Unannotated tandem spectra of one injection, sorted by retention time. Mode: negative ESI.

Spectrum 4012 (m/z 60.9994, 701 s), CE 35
         #        m/e     Height
--------------------------------
         1    60.9919        999
         2    60.9663          5
         3    61.0164          5

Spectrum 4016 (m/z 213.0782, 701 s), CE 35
         #        m/e     Height
--------------------------------
         1   213.0783        999
         2    64.9690        480
         3   149.1156        289
         4    63.9612        182
         5   147.0999        178
         6    93.0527         82
         7    92.0494         62
         8   142.0043         61
         9   136.0429         57
        10   141.0005         51
        11   157.0153         42
        12    65.9684         32
        13   156.0117         30
        14   137.0464         22
        15   148.1124         21

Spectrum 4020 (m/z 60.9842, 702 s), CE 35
         #        m/e     Height
--------------------------------
         1    60.9919        999

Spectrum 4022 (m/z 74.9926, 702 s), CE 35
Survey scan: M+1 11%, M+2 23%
         #        m/e     Height
--------------------------------
         1    74.9926        999
         2    59.9660         49
         3    55.1684         13
         4    60.6039         13
         5    50.3104         12
         6    70.0442         12
         7    58.1983         11

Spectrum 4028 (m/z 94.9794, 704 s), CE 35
         #        m/e     Height
--------------------------------
         1    76.9688        999
         2    94.9794        478

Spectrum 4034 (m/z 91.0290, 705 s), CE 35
         #        m/e     Height
--------------------------------
         1    74.9896        999
         2    91.0290        403
         3    50.0024        176
         4    59.9661         90
         5    75.9610         52

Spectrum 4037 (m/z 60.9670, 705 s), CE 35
         #        m/e     Height
--------------------------------
         1    60.9919        999

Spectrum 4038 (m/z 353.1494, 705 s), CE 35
         #        m/e     Height
--------------------------------
         1    92.0333        999
         2    61.0193        761
         3    74.0227        442
         4   105.0368        289
         5   118.0401        263
         6   123.0473        259
         7    89.0418         41

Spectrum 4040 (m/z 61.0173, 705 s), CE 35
         #        m/e     Height
--------------------------------
         1    60.9919        999

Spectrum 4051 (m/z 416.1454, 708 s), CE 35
         #        m/e     Height
--------------------------------
         1    61.9871        999

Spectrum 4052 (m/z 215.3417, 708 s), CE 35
         #        m/e     Height
--------------------------------
         1    68.3320        999
         2    83.4758        890
         3    56.7681        846
         4    85.9084        838
         5    60.4734        823
         6    94.6605        823
         7    57.3262        774
         8    71.0264        739
         9    70.7937        714

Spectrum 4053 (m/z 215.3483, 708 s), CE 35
         #        m/e     Height
--------------------------------
         1    81.8734        999
         2   131.0461        800
         3   134.9649        786
         4    87.8637        764

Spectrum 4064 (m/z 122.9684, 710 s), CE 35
         #        m/e     Height
--------------------------------
         1    81.0446        999
         2    82.0287        519
         3    95.0128        438
         4    57.9204        281

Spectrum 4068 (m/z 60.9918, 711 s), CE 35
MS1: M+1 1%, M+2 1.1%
         #        m/e     Height
--------------------------------
         1    60.9919        999

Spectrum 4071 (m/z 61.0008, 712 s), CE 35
         #        m/e     Height
--------------------------------
         1    60.9919        999

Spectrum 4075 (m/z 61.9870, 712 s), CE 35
         #        m/e     Height
--------------------------------
         1    61.9871        999
         2    61.9950        175

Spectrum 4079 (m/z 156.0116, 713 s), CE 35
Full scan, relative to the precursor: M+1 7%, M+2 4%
         #        m/e     Height
--------------------------------
         1   156.0116        999
         2    92.0494        674
         3    79.9800         52
         4    78.9721         42

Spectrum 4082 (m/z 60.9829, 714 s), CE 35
         #        m/e     Height
--------------------------------
         1    60.9919        999

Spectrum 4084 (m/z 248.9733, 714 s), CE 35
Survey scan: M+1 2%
         #        m/e     Height
--------------------------------
         1   248.9732        999

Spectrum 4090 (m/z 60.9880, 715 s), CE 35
         #        m/e     Height
--------------------------------
         1    60.9919        999

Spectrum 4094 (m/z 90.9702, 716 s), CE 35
         #        m/e     Height
--------------------------------
         1    74.9896        999
         2    90.9702        772
         3    50.0024        270
         4    59.9661         79
         5    64.0181         45
         6    75.9610         43

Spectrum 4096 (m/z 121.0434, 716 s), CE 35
         #        m/e     Height
--------------------------------
         1    77.0534        999
         2   121.0435        181
         3   102.0263         57

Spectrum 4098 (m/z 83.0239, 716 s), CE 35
         #        m/e     Height
--------------------------------
         1    83.0239        999
         2    66.9651         29

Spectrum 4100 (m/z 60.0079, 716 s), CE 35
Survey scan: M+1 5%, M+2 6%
         #        m/e     Height
--------------------------------
         1    60.0079        999
         2    59.9841        473

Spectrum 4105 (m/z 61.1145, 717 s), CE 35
         #        m/e     Height
--------------------------------
         1    60.9919        999

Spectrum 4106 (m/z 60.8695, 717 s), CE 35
         #        m/e     Height
--------------------------------
         1    60.9919        999
         2    60.9668          6

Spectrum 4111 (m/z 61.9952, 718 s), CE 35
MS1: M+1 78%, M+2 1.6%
         #        m/e     Height
--------------------------------
         1    61.9871        999
         2    61.9951        174

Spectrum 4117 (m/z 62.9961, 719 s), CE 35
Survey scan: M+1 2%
         #        m/e     Height
--------------------------------
         1    62.9961        999

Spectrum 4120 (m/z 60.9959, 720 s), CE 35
         #        m/e     Height
--------------------------------
         1    60.9919        999

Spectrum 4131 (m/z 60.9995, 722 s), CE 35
         #        m/e     Height
--------------------------------
         1    60.9919        999

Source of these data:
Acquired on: Thermo Scientific Q Exactive
Run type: pooled QC
This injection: lc column type: HILIC; Pooled; has internal standards: FALSE
Title: Glycine betaine uptake and metabolism in marine microbial communities
